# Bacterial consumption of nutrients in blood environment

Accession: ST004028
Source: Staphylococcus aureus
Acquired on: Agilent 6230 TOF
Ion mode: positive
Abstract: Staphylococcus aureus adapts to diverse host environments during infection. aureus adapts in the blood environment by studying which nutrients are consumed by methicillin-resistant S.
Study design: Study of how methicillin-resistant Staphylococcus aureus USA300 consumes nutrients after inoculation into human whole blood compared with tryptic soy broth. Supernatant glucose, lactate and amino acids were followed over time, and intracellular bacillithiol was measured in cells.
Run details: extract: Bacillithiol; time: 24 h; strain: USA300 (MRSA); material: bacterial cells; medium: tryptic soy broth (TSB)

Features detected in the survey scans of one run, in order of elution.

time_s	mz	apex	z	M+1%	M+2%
1338	178.132	8.5e3	-	-	-
1338	258.046	8.1e3	-	-	-
1339	279.073	9.2e3	-	-	-
1339	200.003	8.6e3	-	-	-
1339	245.057	7.0e3	-	-	-
1340	279.097	6.1e3	-	-	-
1343	224.100	6.6e3	-	-	-
1346	178.133	9.6e3	-	-	-
1346	209.084	7.4e3	-	-	-
1347	143.029	6.4e3	-	-	-
1348	245.056	6.9e3	-	-	-
1350	209.079	6.4e3	-	-	-
1356	91.073	9.6e3	-	-	-
1359	305.129	8.7e3	-	-	-
1360	178.135	9.5e3	-	-	-
1360	224.095	6.6e3	-	-	-
1361	195.118	6.5e3	-	-	-
1364	200.003	8.9e3	-	-	-
1368	170.090	6.7e3	-	-	-
1369	209.083	7.6e3	-	-	-
1369	245.060	6.5e3	-	-	-
1372	195.116	6.6e3	-	-	-
1375	184.091	1.2e4	-	-	-
1377	500.694	7.8e3	-	-	-
1377	195.114	6.1e3	-	-	-
1381	178.134	9.4e3	-	-	-
1385	103.125	1.1e4	-	-	-
1387	144.119	8.8e3	-	-	-
1390	279.073	9.1e3	-	-	-
1392	200.003	8.9e3	-	-	-
1392	305.128	7.3e3	-	-	-
1393	177.091	1.1e4	-	-	-
1393	153.079	7.1e3	-	-	-
1396	209.080	7.2e3	-	-	-
1397	195.118	6.6e3	-	-	-
1398	500.694	7.7e3	-	-	-
1399	103.124	1.1e4	-	-	-
1401	178.132	9.5e3	-	-	-
1402	224.096	6.1e3	-	-	-
1403	143.029	6.5e3	-	-	-
1405	195.114	6.8e3	-	-	-
1407	245.060	6.9e3	-	-	-
1412	184.089	1.1e4	-	-	-
1415	195.115	6.2e3	-	-	-
1418	224.101	6.6e3	-	-	-
1425	305.122	7.2e3	-	-	-
1427	221.118	7.4e3	-	-	-
1428	217.018	6.1e3	-	-	-
1430	103.123	1.1e4	-	-	-
